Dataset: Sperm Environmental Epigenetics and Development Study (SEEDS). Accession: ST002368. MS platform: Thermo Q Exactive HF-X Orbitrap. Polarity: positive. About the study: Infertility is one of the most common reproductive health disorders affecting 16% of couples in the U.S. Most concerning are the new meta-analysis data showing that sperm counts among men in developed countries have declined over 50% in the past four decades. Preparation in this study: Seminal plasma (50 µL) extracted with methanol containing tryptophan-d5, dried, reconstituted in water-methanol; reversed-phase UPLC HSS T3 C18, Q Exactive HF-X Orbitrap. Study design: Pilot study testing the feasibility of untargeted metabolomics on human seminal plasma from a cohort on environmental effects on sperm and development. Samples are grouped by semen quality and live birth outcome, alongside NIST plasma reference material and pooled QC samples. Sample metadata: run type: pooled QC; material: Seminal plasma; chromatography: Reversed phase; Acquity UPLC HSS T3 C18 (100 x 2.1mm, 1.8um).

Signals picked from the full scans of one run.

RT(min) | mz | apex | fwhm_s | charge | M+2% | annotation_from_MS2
0.41 | 129.1387 | 1.7e8 | 4 | - | - | C7H17N2+
0.45 | 102.1152 | 1.9e9 | 3 | 1 | - |
0.45 | 93.6019 | 7.1e8 | 6 | 1 | - |
0.45 | 183.1417 | 4.2e7 | 5 | 2 | - |
0.45 | 174.1364 | 3.1e7 | 5 | 2 | - |
0.47 | 203.2231 | 1.2e9 | 5 | 1 | - |
0.47 | 85.0886 | 6.6e8 | 5 | 1 | - |
0.47 | 129.1387 | 4.0e8 | 6 | 1 | - | C7H17N2+
0.47 | 112.1121 | 3.2e8 | 6 | 1 | - | C7H14N+
0.47 | 102.6168 | 2.3e8 | 5 | - | - |
0.47 | 105.0033 | 1.7e8 | 5 | 1 | 4 |
0.47 | 204.2264 | 1.3e8 | 5 | 1 | - |
0.47 | 84.0808 | 9.8e7 | 9 | 1 | - |
0.47 | 94.1036 | 8.0e7 | 6 | - | - |
0.47 | 85.5903 | 7.7e7 | 5 | - | - |
0.47 | 120.9808 | 7.2e7 | 4 | - | - |
0.47 | 102.6138 | 3.0e7 | 5 | - | - |
0.49 | 102.1152 | 2.0e9 | 5 | 1 | - |
0.49 | 146.1653 | 4.6e8 | 6 | 1 | - | spermidine, C7H19N3 [M+H]+
0.49 | 84.9598 | 2.8e8 | 3 | 1 | - |
0.49 | 71.0730 | 1.4e8 | 3 | - | - |
0.49 | 116.9860 | 1.3e8 | 3 | 1 | - |
0.49 | 147.1686 | 3.7e7 | 7 | 1 | - |
0.49 | 311.1418 | 3.4e7 | 3 | - | - |
0.50 | 105.0034 | 8.5e8 | 5 | 1 | 1 |
0.50 | 106.0042 | 1.1e8 | 5 | 1 | - |
0.50 | 148.9759 | 1.0e8 | 5 | 1 | - |
0.50 | 101.0085 | 8.7e7 | 4 | 1 | 13 |
0.50 | 130.9653 | 8.4e7 | 5 | - | - |
0.50 | 142.5896 | 5.6e7 | 5 | - | - |
0.50 | 133.0347 | 5.4e7 | 5 | 1 | 11 |
0.50 | 120.0198 | 5.3e7 | 5 | 1 | - |
0.50 | 151.0089 | 4.6e7 | 5 | 1 | 14 |
0.50 | 147.0139 | 4.0e7 | 5 | 1 | 16 |
0.50 | 140.9525 | 3.9e7 | 5 | - | - |
0.52 | 102.9703 | 7.6e8 | 3 | 1 | 1 |
0.52 | 120.9809 | 4.0e8 | 3 | 1 | 1 |
0.52 | 119.0190 | 3.8e8 | 7 | 1 | 14 |
0.52 | 86.9927 | 2.8e8 | 3 | 1 | 14 |
0.52 | 216.9506 | 1.0e8 | 5 | 1 | 13 |
0.52 | 123.0139 | 1.0e8 | 5 | 1 | 14 |
0.52 | 134.9965 | 9.8e7 | 5 | - | - |
0.52 | 218.9836 | 9.1e7 | 5 | 1 | 27 |
0.52 | 204.1343 | 6.3e7 | 4 | 1 | - |
0.52 | 131.0816 | 4.8e7 | 3 | - | - |
0.52 | 261.1556 | 4.5e7 | 3 | 1 | - |
0.52 | 158.9631 | 4.1e7 | 5 | - | - |
0.52 | 144.9475 | 4.1e7 | 5 | - | - |
0.52 | 137.0296 | 3.8e7 | 5 | 1 | 14 |
0.52 | 72.0808 | 3.8e7 | 6 | 1 | - |
0.52 | 232.9281 | 3.0e7 | 5 | - | - |
0.53 | 84.9597 | 1.5e8 | 3 | 1 | - |
0.55 | 156.0769 | 8.1e7 | 6 | - | - | C6H10N3O2+
0.57 | 226.9515 | 3.6e8 | 4 | - | - |
0.57 | 242.9254 | 1.4e8 | 4 | - | - |
0.57 | 169.0948 | 7.7e7 | 4 | 1 | - |
0.57 | 327.0514 | 3.9e7 | 4 | - | - |
0.57 | 362.9262 | 3.9e7 | 4 | - | - |
0.57 | 174.9381 | 3.1e7 | 4 | - | - |
0.57 | 225.2050 | 3.0e7 | 4 | 1 | - |
0.60 | 175.1190 | 1.3e9 | 4 | 1 | - |
0.60 | 156.0769 | 2.5e8 | 5 | 1 | - | C6H10N3O2+
0.60 | 178.0587 | 1.4e8 | 3 | - | - |
0.60 | 203.0526 | 9.3e7 | 3 | - | - |
0.60 | 110.0713 | 4.8e7 | 4 | - | - |
0.60 | 219.0265 | 3.8e7 | 6 | - | - |
0.64 | 104.1070 | 5.8e9 | 3 | - | - |
0.64 | 258.1100 | 3.3e9 | 3 | 1 | 1 |
0.64 | 239.1059 | 1.3e9 | 3 | - | - |
0.64 | 90.0550 | 1.1e8 | 3 | - | - |
0.64 | 184.0734 | 6.3e7 | 3 | - | - | C5H15NO4P+
0.64 | 134.0448 | 4.5e7 | 4 | - | - |
0.64 | 131.0533 | 3.4e7 | 3 | - | - |
0.64 | 133.0608 | 3.2e7 | 4 | - | - |
0.65 | 121.0721 | 9.4e7 | 3 | - | - |
0.65 | 280.0919 | 4.8e7 | 3 | - | - |
0.65 | 262.1032 | 3.2e7 | 3 | - | - |
0.67 | 203.0525 | 2.3e8 | 4 | 1 | - |
0.67 | 85.0284 | 2.1e8 | 3 | 1 | - |
0.67 | 235.0923 | 1.6e8 | 3 | 1 | - |
0.67 | 98.9842 | 1.5e8 | 4 | - | - |
0.67 | 97.0284 | 1.3e8 | 3 | 1 | - |
0.67 | 204.0978 | 6.0e7 | 4 | - | - |
0.67 | 99.0441 | 3.8e7 | 3 | - | - |
0.69 | 132.0767 | 4.1e9 | 3 | - | - | C4H10N3O2+
0.69 | 138.0550 | 1.7e8 | 3 | - | - | C7H8NO2+
0.69 | 304.1613 | 7.6e7 | 4 | - | - | C11H22N5O5+
0.69 | 313.8297 | 6.8e7 | 3 | 3 | - |
0.69 | 205.0818 | 5.5e7 | 5 | 1 | - | C7H13N2O5+
0.69 | 276.1552 | 3.3e7 | 3 | - | - |
0.69 | 129.0659 | 3.0e7 | 4 | - | - |
0.70 | 327.1455 | 1.3e8 | 4 | 3 | - |
0.70 | 490.2150 | 1.1e8 | 4 | - | - |
0.70 | 134.0810 | 3.6e7 | 4 | - | - |
0.70 | 126.0550 | 3.2e7 | 5 | - | - | C6H8NO2+
0.72 | 253.1293 | 1.4e8 | 5 | 1 | - |
0.72 | 320.1086 | 1.0e8 | 3 | - | - |
0.72 | 70.0652 | 5.4e7 | 3 | - | - |
0.74 | 204.0867 | 9.9e8 | 4 | 1 | 1 | C8H14NO5+
0.74 | 222.0972 | 4.4e8 | 4 | 1 | 1 |
0.74 | 138.0550 | 4.0e8 | 4 | 1 | - | C7H8NO2+
0.74 | 186.0761 | 3.9e8 | 4 | 1 | - | C8H12NO4+
0.74 | 244.0791 | 2.8e8 | 4 | 1 | 1 | C8H15NNaO6+
0.74 | 276.1188 | 2.6e8 | 4 | 1 | - | C10H18N3O6+
0.74 | 144.0656 | 1.5e8 | 4 | 1 | - | C6H10NO3+
0.74 | 376.1461 | 9.6e7 | 2 | - | - | C13H22N5O8+
0.74 | 96.0444 | 5.4e7 | 4 | - | - |
0.74 | 168.0656 | 4.8e7 | 4 | 1 | - |
0.74 | 162.1125 | 4.6e7 | 4 | - | - | C7H16NO3+
0.74 | 465.1692 | 4.3e7 | 4 | 1 | - |
0.75 | 116.0707 | 5.1e8 | 2 | - | - |
0.75 | 249.1080 | 2.7e8 | 2 | - | - |
0.75 | 591.2925 | 1.2e8 | 2 | 2 | - |
0.76 | 277.1029 | 8.4e8 | 3 | - | - | C10H17N2O7+
0.76 | 259.0924 | 3.0e8 | 3 | 1 | - | C10H15N2O6+
0.76 | 144.1020 | 3.0e8 | 2 | - | - |
0.76 | 394.5304 | 1.6e8 | 3 | 3 | - |
0.76 | 296.1496 | 7.2e7 | 3 | - | - |
0.76 | 241.0818 | 5.1e7 | 3 | - | - | C10H13N2O5+
0.76 | 296.4003 | 4.4e7 | 3 | - | - |
0.76 | 84.0444 | 4.4e7 | 8 | - | - |
0.76 | 231.0986 | 4.4e7 | 3 | - | - |
0.77 | 258.1448 | 2.9e8 | 3 | 1 | - |
0.77 | 267.6294 | 1.1e8 | 3 | 2 | - |
0.77 | 158.0813 | 6.7e7 | 3 | - | - |
0.77 | 377.1302 | 6.6e7 | 4 | 1 | - | C13H21N4O9+
0.77 | 118.1227 | 4.4e7 | 3 | - | - |
0.77 | 202.0823 | 3.8e7 | 3 | - | - |
0.77 | 114.0914 | 3.5e7 | 3 | - | - |
0.77 | 176.1282 | 3.2e7 | 3 | - | - | C8H18NO3+
0.77 | 314.6377 | 3.2e7 | 3 | 2 | - |
0.81 | 249.1081 | 1.4e8 | 4 | - | - |
0.81 | 190.0711 | 3.5e7 | 4 | - | - | C7H12NO5+
0.82 | 215.0162 | 2.1e8 | 4 | 1 | 1 |
0.82 | 175.0238 | 1.3e8 | 3 | 1 | 1 | C6H7O6+
0.82 | 101.0234 | 6.8e7 | 4 | 1 | - |
0.82 | 158.0813 | 5.5e7 | 4 | - | - |
0.82 | 83.0128 | 3.6e7 | 3 | - | - | C4H3O2+
0.82 | 98.9842 | 3.6e7 | 7 | - | - |
0.82 | 157.0133 | 3.0e7 | 3 | - | - |
0.84 | 277.1029 | 3.2e8 | 3 | 1 | - | .gamma.-Glutamyl-L-glutamic Acid, C10H16N2O7 [M+H]+
0.84 | 104.1070 | 2.1e8 | 8 | - | - |
0.84 | 319.1400 | 6.1e7 | 4 | 1 | - |
0.84 | 160.0738 | 4.7e7 | 4 | 2 | - |
0.84 | 187.0578 | 4.6e7 | 5 | 1 | - |
0.85 | 160.1333 | 2.1e8 | 4 | 1 | - | C8H18NO2+
0.85 | 267.1087 | 1.8e8 | 5 | 1 | 1 | C11H15N4O4+
0.87 | 177.0395 | 1.7e8 | 4 | 1 | - | C6H9O6+
0.87 | 314.6378 | 4.8e7 | 4 | 2 | - |
0.87 | 467.5434 | 3.0e7 | 4 | 3 | - |
0.87 | 199.0214 | 3.0e7 | 3 | - | - |
0.89 | 173.0922 | 4.6e7 | 4 | 1 | - | C7H12N2O3 [M+H]+
0.89 | 157.0245 | 4.4e7 | 3 | - | - |
0.91 | 369.1875 | 6.7e7 | 5 | 3 | - |
0.91 | 553.2781 | 3.6e7 | 5 | 2 | - |
0.93 | 119.0896 | 2.8e8 | 5 | 1 | - |
0.93 | 244.0926 | 5.7e7 | 4 | - | - |
0.93 | 73.0842 | 3.4e7 | 6 | - | - |
0.93 | 400.5179 | 3.3e7 | 4 | 3 | - |
0.95 | 118.0862 | 4.8e9 | 5 | 1 | - |
0.95 | 315.1660 | 6.4e7 | 6 | 1 | - | C13H23N4O5+
0.95 | 372.1875 | 4.5e7 | 6 | 1 | - | C15H26N5O6+
0.95 | 252.0953 | 3.3e7 | 5 | - | - |
0.97 | 230.1134 | 4.2e8 | 5 | 1 | 1 |
0.97 | 196.0605 | 7.5e7 | 4 | 1 | - |
0.97 | 85.0284 | 4.5e7 | 4 | 1 | - |
0.97 | 213.0869 | 4.1e7 | 5 | 1 | - | C9H13N2O4+
0.97 | 195.0765 | 3.5e7 | 5 | 1 | - | C9H11N2O3+
0.97 | 171.0764 | 3.3e7 | 5 | 1 | - | C7H11N2O3+
0.99 | 204.1230 | 2.8e9 | 5 | 1 | 1 | C9H18NO4+
0.99 | 152.0567 | 2.4e8 | 5 | - | - |
0.99 | 186.1125 | 7.2e7 | 4 | 1 | - | C9H16NO3+
1.01 | 139.0503 | 1.1e8 | 5 | - | - |
1.03 | 273.6476 | 3.2e7 | 3 | - | - |
1.05 | 378.1506 | 3.4e8 | 6 | 1 | 2 | C14H24N3O9+
1.09 | 358.3740 | 8.5e7 | 3 | - | - |
1.09 | 358.5746 | 7.8e7 | 3 | - | - |
1.09 | 447.7160 | 6.7e7 | 5 | 2 | - |
1.09 | 447.9667 | 5.9e7 | 5 | - | - |
1.09 | 394.9536 | 4.4e7 | 3 | 2 | - |
1.09 | 358.7751 | 4.1e7 | 3 | - | - |
1.09 | 395.2042 | 3.4e7 | 3 | - | - |
1.11 | 319.1400 | 2.1e8 | 3 | - | - |
1.11 | 133.0318 | 6.8e7 | 4 | 1 | - | C5H9O2S+
1.14 | 215.0162 | 1.4e9 | 10 | 1 | 1 |
1.14 | 139.0026 | 6.8e8 | 5 | 1 | 1 |
1.14 | 147.0289 | 5.3e8 | 9 | 1 | 1 | C5H7O5+
1.14 | 157.0132 | 2.5e8 | 9 | 1 | 1 | C6H5O5+
1.14 | 175.0237 | 2.2e8 | 5 | 1 | 1 | C6H7O6+
1.14 | 193.0343 | 2.1e8 | 5 | 1 | 1 | Citric acid, C6H8O7 [M+H]+
1.14 | 216.0196 | 9.2e7 | 10 | 1 | - |
1.14 | 130.0217 | 6.6e7 | 8 | 1 | - |
1.14 | 210.0608 | 6.6e7 | 10 | 1 | 1 | Citric acid, C6H8O7 [M+NH4]+
1.14 | 407.0431 | 5.9e7 | 9 | 1 | 4 |
1.14 | 87.0077 | 5.3e7 | 9 | 1 | - | C3H3O3+
1.14 | 171.0288 | 3.9e7 | 5 | 1 | - | C7H7O5+
1.14 | 437.9727 | 3.5e7 | 9 | - | - |
1.16 | 129.0183 | 9.1e8 | 7 | 1 | 1 | C5H5O4+
1.16 | 147.0288 | 3.9e8 | 9 | 1 | 1 | C5H7O5+
1.16 | 111.0077 | 2.2e8 | 7 | 1 | 1 | C5H3O3+
1.18 | 170.0390 | 6.2e7 | 5 | - | - |
1.18 | 361.0624 | 4.9e7 | 5 | - | - |
1.22 | 195.1109 | 4.5e7 | 4 | - | - |
1.22 | 258.1083 | 3.9e7 | 7 | 1 | - | C10H16N3O5+
1.24 | 129.0183 | 6.6e8 | 3 | - | - | C5H5O4+
1.24 | 116.0707 | 3.4e7 | 9 | 1 | - |
1.24 | 123.0553 | 3.0e7 | 6 | - | - | C6H7N2O+
1.26 | 187.1078 | 1.9e8 | 11 | 1 | 1 |
1.26 | 368.6589 | 4.3e7 | 5 | 2 | - |
1.28 | 210.5975 | 1.3e8 | 3 | 2 | - |
1.28 | 262.1283 | 8.7e7 | 5 | 1 | - |
1.30 | 137.0459 | 1.0e9 | 5 | - | - | C5H5N4O+
1.30 | 396.1513 | 3.9e7 | 5 | 1 | - |
1.32 | 248.1492 | 3.1e8 | 5 | 1 | - | CAR 4:0;O, C11H21NO5 [M+H]+
1.32 | 330.6690 | 4.3e7 | 3 | - | - |
1.34 | 152.0319 | 5.8e7 | 3 | - | - |
1.35 | 130.0500 | 3.2e8 | 3 | - | - |
1.35 | 166.0724 | 2.6e8 | 3 | - | - | C6H8N5O+
1.35 | 104.1071 | 9.1e7 | 8 | - | - |
1.35 | 306.1003 | 6.3e7 | 6 | 1 | 3 |
1.37 | 235.0609 | 7.7e8 | 6 | 1 | 3 |
1.37 | 177.0579 | 3.8e8 | 5 | 1 | 4 | C7H13O3S+
1.37 | 335.0975 | 2.6e8 | 5 | 1 | 6 |
1.37 | 159.0473 | 2.0e8 | 5 | 1 | 3 | C7H11O2S+
1.37 | 135.0109 | 1.3e8 | 7 | 1 | 3 | C4H7O3S+
1.37 | 236.0641 | 4.9e7 | 6 | 1 | 3 |
1.37 | 232.0525 | 4.7e7 | 5 | - | - |
1.37 | 236.0606 | 3.8e7 | 6 | 1 | 4 |
1.37 | 261.0609 | 3.3e7 | 5 | - | - |
1.37 | 338.0880 | 2.9e7 | 5 | 2 | - |
1.40 | 130.0500 | 4.9e8 | 8 | 1 | 1 |
1.42 | 308.1458 | 6.8e7 | 5 | 2 | - |
1.42 | 152.0320 | 5.7e7 | 4 | 1 | - |
1.42 | 84.0444 | 4.6e7 | 10 | - | - |
1.44 | 139.0027 | 9.6e7 | 5 | 1 | - |
1.44 | 197.0058 | 5.1e7 | 4 | - | - |
1.46 | 217.1183 | 7.6e7 | 9 | 1 | 1 | H-thr-pro-oh, C9H16N2O4 [M+H]+
1.50 | 310.1395 | 2.1e9 | 5 | 1 | - | C14H20N3O5+
1.50 | 259.1036 | 9.3e7 | 4 | - | - | Acadesine, C9H14N4O5 [M+H]+
1.54 | 147.0441 | 2.8e8 | 5 | 1 | 1 | C9H7O2+
1.54 | 248.1492 | 1.7e8 | 6 | - | - | CAR 4:0;O, C11H21NO5 [M+H]+
1.54 | 91.0543 | 1.7e8 | 5 | 1 | 1 |
1.54 | 356.1682 | 3.3e7 | 5 | 2 | - |
1.56 | 95.0492 | 1.6e8 | 3 | 1 | - |
1.56 | 121.0649 | 7.5e7 | 3 | 1 | 2 | C8H9O+
1.56 | 183.0785 | 3.1e7 | 5 | 1 | - |
1.57 | 182.0813 | 8.3e9 | 6 | 1 | 1 |
1.57 | 165.0547 | 1.5e9 | 7 | 1 | 1 |
1.57 | 123.0442 | 8.1e8 | 4 | 1 | - |
1.57 | 119.0492 | 4.0e8 | 7 | 1 | - | C8H7O+
1.57 | 91.0543 | 2.3e8 | 5 | 1 | 1 |
1.57 | 124.0476 | 6.3e7 | 5 | 1 | - |
1.57 | 363.1549 | 5.9e7 | 5 | 1 | - | C18H23N2O6+
1.57 | 137.0598 | 3.6e7 | 9 | 1 | - |
1.59 | 136.0758 | 1.7e9 | 5 | 1 | - | C8H10NO+
1.59 | 183.0845 | 8.1e8 | 7 | 1 | 1 |
1.59 | 119.0493 | 4.2e8 | 7 | 1 | - | C8H7O+
1.59 | 95.0492 | 1.6e8 | 7 | 1 | - |
1.70 | 365.1672 | 7.7e7 | 10 | 2 | - |
1.70 | 104.1070 | 4.4e7 | 13 | - | - |
1.72 | 113.0346 | 1.4e9 | 5 | - | - | C4H5N2O2+
1.72 | 267.0586 | 2.6e8 | 6 | 1 | 1 |
1.72 | 245.0768 | 2.6e8 | 4 | 1 | - |
1.72 | 288.2029 | 2.1e8 | 5 | 1 | - |
1.72 | 443.2067 | 4.4e7 | 5 | 2 | - |
1.76 | 132.1019 | 5.9e9 | 8 | - | - |
1.76 | 86.0965 | 1.6e9 | 8 | 1 | - |
1.78 | 132.1018 | 5.4e9 | 4 | - | - |
1.78 | 86.0965 | 1.5e9 | 5 | 1 | - |
1.78 | 87.0998 | 9.2e7 | 5 | - | - |
1.80 | 235.0608 | 6.1e7 | 5 | 1 | - |
1.80 | 448.2037 | 5.2e7 | 8 | 1 | 3 | C17H30N5O9+
1.89 | 132.1019 | 7.8e9 | 5 | 1 | - |
1.89 | 133.1052 | 5.4e8 | 5 | 1 | - |
1.89 | 154.0839 | 7.6e7 | 5 | - | - |
1.93 | 86.0965 | 1.2e9 | 7 | 1 | - |
1.95 | 86.0964 | 1.0e9 | 5 | - | - |
1.95 | 104.1070 | 3.8e7 | 11 | - | - |
2.11 | 104.1071 | 3.2e7 | 25 | - | - |
2.16 | 218.1388 | 3.8e8 | 8 | 1 | 1 |
2.24 | 331.1612 | 2.7e8 | 6 | 2 | - |
2.33 | 364.1564 | 1.3e8 | 5 | 3 | - |
2.36 | 395.1905 | 5.5e7 | 6 | 2 | - |
2.39 | 365.6593 | 8.4e7 | 7 | 2 | - |
2.39 | 409.9410 | 4.6e7 | 4 | 2 | - |
2.39 | 410.1916 | 3.5e7 | 4 | - | - |
2.43 | 395.6826 | 3.2e8 | 6 | 2 | - |
2.43 | 387.1814 | 1.3e8 | 4 | 2 | - |
2.43 | 387.4322 | 9.9e7 | 4 | - | - |
2.43 | 372.6672 | 9.7e7 | 7 | 2 | - |
2.43 | 515.9067 | 3.6e7 | 4 | 3 | - |
2.46 | 359.6722 | 5.7e7 | 4 | - | - |
2.46 | 359.9229 | 4.1e7 | 4 | - | - |
2.46 | 366.6798 | 3.5e7 | 6 | 2 | - |
2.55 | 168.0633 | 1.4e8 | 6 | 1 | - |
2.58 | 370.7062 | 2.7e8 | 4 | 2 | - |
2.58 | 267.1501 | 7.0e7 | 6 | 2 | - |
2.60 | 259.6321 | 1.8e8 | 4 | 2 | - |
2.62 | 331.1612 | 2.8e8 | 4 | - | - |
2.62 | 268.1040 | 1.1e8 | 4 | - | - |
2.64 | 413.4450 | 6.2e7 | 4 | 2 | - |
2.67 | 423.7013 | 3.2e7 | 5 | - | - |
2.69 | 424.1933 | 6.2e8 | 4 | 2 | - |
2.71 | 395.6825 | 1.6e8 | 8 | 2 | - |
2.71 | 262.1243 | 1.4e8 | 4 | - | - |
2.71 | 392.6828 | 1.1e8 | 4 | - | - |
2.76 | 284.0989 | 1.4e8 | 4 | - | - | C10H14N5O5+
2.76 | 184.0606 | 8.0e7 | 4 | 1 | - |
2.81 | 287.1770 | 1.1e8 | 4 | 2 | - |
2.83 | 262.1649 | 9.8e7 | 9 | 1 | - | CAR 5:0;O, C12H23NO5 [M+H]+
2.90 | 424.1933 | 2.1e8 | 5 | 2 | - |
2.95 | 253.1183 | 1.4e8 | 4 | - | - | C12H17N2O4+
2.95 | 375.1147 | 4.9e7 | 4 | - | - |
3.00 | 424.1934 | 1.8e8 | 4 | 2 | - |
3.00 | 182.0675 | 5.2e7 | 4 | - | - | C6H8N5O2+
3.07 | 324.1533 | 1.0e9 | 4 | - | - |
3.17 | 249.0765 | 5.1e7 | 6 | 1 | 3 |
3.27 | 437.7145 | 3.0e7 | 6 | 2 | - |
3.32 | 234.8013 | 5.0e8 | 4 | 3 | - |
3.32 | 351.6981 | 3.7e8 | 4 | - | - |
3.36 | 166.0863 | 8.7e9 | 3 | 1 | - |
3.36 | 120.0809 | 4.1e9 | 4 | 1 | - | C8H10N+
3.36 | 439.1823 | 5.7e7 | 5 | - | - | C19H27N4O8+
3.36 | 95.0492 | 4.6e7 | 4 | 1 | - | C6H7O+
3.37 | 120.0809 | 4.0e9 | 4 | 1 | - | C8H10N+
3.37 | 103.0543 | 4.4e8 | 4 | 1 | - | C8H7+
3.37 | 188.0682 | 2.0e8 | 3 | 1 | - |
3.37 | 107.0492 | 8.5e7 | 4 | 1 | - |
3.37 | 247.1288 | 6.8e7 | 4 | 1 | - | C10H19N2O5+
3.37 | 149.0599 | 6.8e7 | 4 | 1 | - |
3.48 | 482.7221 | 3.5e8 | 4 | 2 | - |
3.48 | 482.9724 | 3.4e8 | 4 | - | - |
3.48 | 643.2935 | 9.2e7 | 4 | - | - |
3.48 | 483.4734 | 7.3e7 | 4 | - | - |
3.48 | 246.1449 | 3.5e7 | 6 | 1 | - |
3.53 | 100.0758 | 7.4e7 | 6 | - | - |
3.53 | 122.0578 | 3.6e7 | 6 | - | - |
3.58 | 486.4763 | 1.0e8 | 4 | - | - |
3.60 | 431.9696 | 1.5e8 | 6 | 2 | - |
3.60 | 432.2203 | 1.4e8 | 6 | - | - |
3.60 | 486.2257 | 9.3e7 | 4 | 2 | - |
3.60 | 575.6240 | 7.7e7 | 6 | 3 | - |
3.60 | 276.1805 | 3.9e7 | 6 | - | - | CAR 6:0;O, C13H25NO5 [M+H]+
3.73 | 482.9677 | 3.3e7 | 6 | - | - |
3.73 | 483.2184 | 3.1e7 | 6 | - | - |
3.75 | 232.1543 | 3.1e9 | 6 | 1 | 1 |
3.75 | 448.4567 | 3.8e7 | 4 | - | - |
3.75 | 448.7074 | 3.4e7 | 4 | - | - |
3.77 | 492.4834 | 5.5e7 | 5 | 1 | - |
3.77 | 492.2327 | 5.4e7 | 5 | 2 | - |
3.79 | 311.1236 | 2.6e8 | 4 | 1 | - | Glutamyltyrosine, C14H18N2O6 [M+H]+
3.81 | 249.0765 | 1.7e8 | 7 | - | - |
3.81 | 274.1648 | 6.8e7 | 4 | 1 | - | CAR 6:1;O, C13H23NO5 [M+H]+
3.81 | 191.0735 | 5.5e7 | 6 | 1 | - |
3.91 | 245.6472 | 1.4e9 | 4 | 2 | - |
3.91 | 412.9774 | 3.7e8 | 6 | 2 | - |
3.91 | 413.2279 | 3.1e8 | 6 | - | - |
3.91 | 490.2872 | 6.8e7 | 4 | - | - | C21H40N5O8+
3.91 | 236.6419 | 5.0e7 | 4 | - | - |
3.93 | 247.1287 | 2.5e8 | 6 | 1 | - | C10H19N2O5+
4.08 | 398.4738 | 1.7e9 | 5 | 2 | - |
4.08 | 398.7236 | 1.3e9 | 5 | - | - |
4.08 | 530.9622 | 3.2e8 | 5 | - | - |
4.18 | 279.1339 | 1.8e8 | 6 | 1 | - | tyrosyl-proline, C14H18N2O4 [M+H]+
4.20 | 309.6764 | 3.3e7 | 4 | - | - |
4.23 | 408.2069 | 3.0e7 | 7 | - | - |
4.28 | 398.9699 | 5.6e7 | 4 | - | - |
4.30 | 449.8883 | 1.6e8 | 4 | 3 | - |
4.30 | 674.3291 | 3.1e7 | 4 | - | - |
4.32 | 552.7624 | 3.9e7 | 7 | 2 | - |
4.35 | 468.8956 | 5.8e8 | 5 | 3 | - |
4.35 | 702.8399 | 1.2e8 | 5 | 2 | - |
4.37 | 460.2402 | 1.8e8 | 4 | - | - | C19H34N5O8+
4.39 | 409.5545 | 9.7e8 | 4 | 3 | - |
4.39 | 337.5295 | 6.2e8 | 7 | 3 | - |
4.39 | 613.8284 | 1.9e8 | 4 | 2 | - |
4.39 | 505.7910 | 1.3e8 | 7 | 2 | - |
4.41 | 462.4815 | 7.1e7 | 5 | 2 | - |
4.41 | 462.7322 | 6.9e7 | 5 | - | - |
4.44 | 425.9015 | 1.3e8 | 5 | - | - |
4.46 | 549.2508 | 1.2e8 | 8 | - | - |
4.46 | 639.7943 | 3.9e7 | 4 | 2 | - |
4.48 | 205.0972 | 1.1e9 | 4 | 1 | - |
4.48 | 188.0707 | 1.0e9 | 4 | 1 | - |
4.48 | 520.0146 | 1.3e8 | 7 | - | - |
4.48 | 519.7640 | 1.2e8 | 4 | 2 | - |
4.48 | 146.0601 | 7.7e7 | 4 | - | - |
4.48 | 416.2128 | 6.4e7 | 7 | - | - |
4.48 | 416.0123 | 5.4e7 | 8 | - | - |
4.48 | 144.0809 | 4.4e7 | 4 | - | - |
4.48 | 118.0652 | 3.9e7 | 4 | - | - |
4.48 | 159.0918 | 3.9e7 | 4 | - | - | C10H11N2+
4.52 | 668.3053 | 1.7e8 | 4 | 2 | - |
4.52 | 552.2535 | 8.3e7 | 4 | - | - |
4.52 | 541.7727 | 7.1e7 | 4 | - | - |
4.52 | 541.5221 | 6.5e7 | 4 | - | - |
4.54 | 398.7191 | 4.5e7 | 4 | - | - |
4.59 | 555.7976 | 8.4e7 | 4 | - | - |
4.59 | 555.5469 | 7.9e7 | 4 | 2 | - |
4.59 | 116.0707 | 5.4e7 | 5 | - | - |
